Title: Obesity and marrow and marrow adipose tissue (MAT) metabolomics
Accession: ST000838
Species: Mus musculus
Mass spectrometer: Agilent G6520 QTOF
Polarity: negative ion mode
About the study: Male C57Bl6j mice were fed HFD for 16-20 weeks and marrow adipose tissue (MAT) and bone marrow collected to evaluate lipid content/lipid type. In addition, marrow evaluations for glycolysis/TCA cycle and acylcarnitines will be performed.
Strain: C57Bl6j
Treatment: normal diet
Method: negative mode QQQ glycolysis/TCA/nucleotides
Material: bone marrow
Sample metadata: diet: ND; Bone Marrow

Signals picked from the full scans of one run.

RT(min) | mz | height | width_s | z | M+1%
9.31 | 340.853 | 1.1e3 | 12 | - | -
9.32 | 231.062 | 1.3e3 | 8 | - | -
9.32 | 752.620 | 1.2e3 | 8 | - | -
9.32 | 688.662 | 1.1e3 | 10 | - | -
9.32 | 886.617 | 1.1e3 | 6 | - | -
9.34 | 532.983 | 2.2e3 | 30 | - | -
9.34 | 626.704 | 1.5e3 | 15 | - | -
9.34 | 906.592 | 1.4e3 | 50 | - | -
9.34 | 851.610 | 1.3e3 | 23 | - | -
9.34 | 570.737 | 1.2e3 | 17 | - | -
9.34 | 849.612 | 1.1e3 | 12 | - | -
9.35 | 866.623 | 1.1e3 | 10 | - | -
9.37 | 604.778 | 2.0e3 | 9 | - | -
9.37 | 388.937 | 1.6e3 | 5 | - | -
9.37 | 742.656 | 1.6e3 | 43 | - | -
9.37 | 264.928 | 1.6e3 | 114 | - | -
9.37 | 550.781 | 1.4e3 | 79 | - | -
9.37 | 1008.567 | 1.4e3 | 26 | - | -
9.37 | 524.734 | 1.2e3 | 9 | - | -
9.37 | 1011.557 | 1.2e3 | 13 | - | -
9.37 | 606.762 | 1.1e3 | 8 | - | -
9.37 | 888.623 | 1.1e3 | 15 | - | -
9.39 | 1046.605 | 1.5e3 | 15 | - | -
9.39 | 670.754 | 1.4e3 | 13 | - | -
9.39 | 886.626 | 1.4e3 | 15 | - | -
9.39 | 796.646 | 1.4e3 | 12 | - | -
9.39 | 778.690 | 1.4e3 | 21 | - | -
9.39 | 362.977 | 1.3e3 | 6 | - | -
9.39 | 574.816 | 1.3e3 | 24 | - | -
9.39 | 944.605 | 1.2e3 | 7 | - | -
9.39 | 694.659 | 1.2e3 | 21 | - | -
9.39 | 1152.569 | 1.1e3 | 9 | - | -
9.39 | 956.590 | 1.1e3 | 12 | - | -
9.40 | 576.743 | 2.8e3 | 39 | - | -
9.40 | 662.744 | 2.4e3 | 12 | - | -
9.40 | 720.706 | 2.3e3 | 29 | - | -
9.40 | 460.771 | 1.7e3 | 12 | - | -
9.40 | 848.621 | 1.6e3 | 31 | - | -
9.40 | 1002.588 | 1.4e3 | 19 | - | -
9.40 | 900.606 | 1.3e3 | 17 | - | -
9.40 | 460.828 | 1.3e3 | 6 | - | -
9.40 | 1056.562 | 1.3e3 | 18 | - | -
9.40 | 942.616 | 1.3e3 | 34 | - | -
9.40 | 934.611 | 1.3e3 | 32 | - | -
9.40 | 899.610 | 1.2e3 | 38 | - | -
9.40 | 822.638 | 1.2e3 | 7 | - | -
9.40 | 1176.489 | 1.2e3 | 13 | - | -
9.42 | 730.701 | 2.2e3 | 29 | - | -
9.42 | 664.749 | 1.7e3 | 7 | - | -
9.42 | 896.612 | 1.5e3 | 6 | - | -
9.42 | 1154.541 | 1.4e3 | 16 | - | -
9.42 | 580.713 | 1.2e3 | 17 | - | -
9.42 | 436.862 | 1.2e3 | 12 | - | -
9.42 | 600.768 | 1.1e3 | 7 | - | -
9.44 | 634.706 | 2.4e3 | 46 | - | -
9.44 | 798.629 | 1.6e3 | 50 | - | -
9.44 | 174.042 | 1.4e3 | 23 | - | -
9.44 | 884.638 | 1.3e3 | 19 | - | -
9.44 | 416.901 | 1.3e3 | 21 | - | -
9.44 | 630.704 | 1.1e3 | 10 | - | -
9.44 | 812.663 | 1.1e3 | 15 | - | -
9.44 | 948.597 | 1.1e3 | 14 | - | -
9.45 | 740.670 | 2.2e3 | 109 | - | -
9.45 | 826.660 | 1.8e3 | 37 | - | -
9.45 | 770.696 | 1.6e3 | 18 | - | -
9.45 | 322.887 | 1.5e3 | 72 | - | -
9.45 | 932.627 | 1.5e3 | 22 | - | -
9.45 | 840.632 | 1.5e3 | 39 | 1 | 69
9.45 | 346.928 | 1.5e3 | 24 | - | -
9.45 | 838.638 | 1.5e3 | 21 | - | -
9.45 | 1048.593 | 1.4e3 | 16 | - | -
9.45 | 780.671 | 1.4e3 | 53 | - | -
9.45 | 872.612 | 1.3e3 | 18 | - | -
9.45 | 958.574 | 1.3e3 | 16 | - | -
9.45 | 790.651 | 1.3e3 | 14 | - | -
9.45 | 940.633 | 1.3e3 | 15 | - | -
9.45 | 1012.554 | 1.2e3 | 27 | - | -
9.45 | 472.770 | 1.2e3 | 11 | - | -
9.45 | 800.628 | 1.1e3 | 15 | - | -
9.45 | 759.680 | 1.1e3 | 23 | - | -
9.45 | 870.626 | 1.1e3 | 20 | - | -
9.45 | 652.789 | 1.1e3 | 14 | - | -
9.47 | 574.751 | 3.0e3 | 177 | - | -
9.47 | 682.711 | 2.7e3 | 159 | - | -
9.47 | 614.742 | 2.3e3 | 27 | - | -
9.47 | 836.663 | 2.0e3 | 19 | - | -
9.47 | 952.597 | 1.9e3 | 59 | 1 | 52
9.47 | 354.859 | 1.7e3 | 7 | - | -
9.47 | 874.663 | 1.6e3 | 10 | - | -
9.47 | 816.708 | 1.6e3 | 12 | - | -
9.47 | 440.863 | 1.4e3 | 22 | - | -
9.47 | 902.598 | 1.3e3 | 26 | - | -
9.47 | 898.614 | 1.3e3 | 16 | - | -
9.47 | 532.899 | 1.3e3 | 40 | - | -
9.47 | 585.344 | 1.2e3 | 24 | - | -
9.47 | 716.681 | 1.2e3 | 32 | - | -
9.47 | 1106.554 | 1.1e3 | 13 | - | -
9.49 | 612.797 | 2.1e3 | 12 | - | -
9.49 | 604.785 | 1.9e3 | 19 | - | -
9.49 | 828.660 | 1.9e3 | 31 | - | -
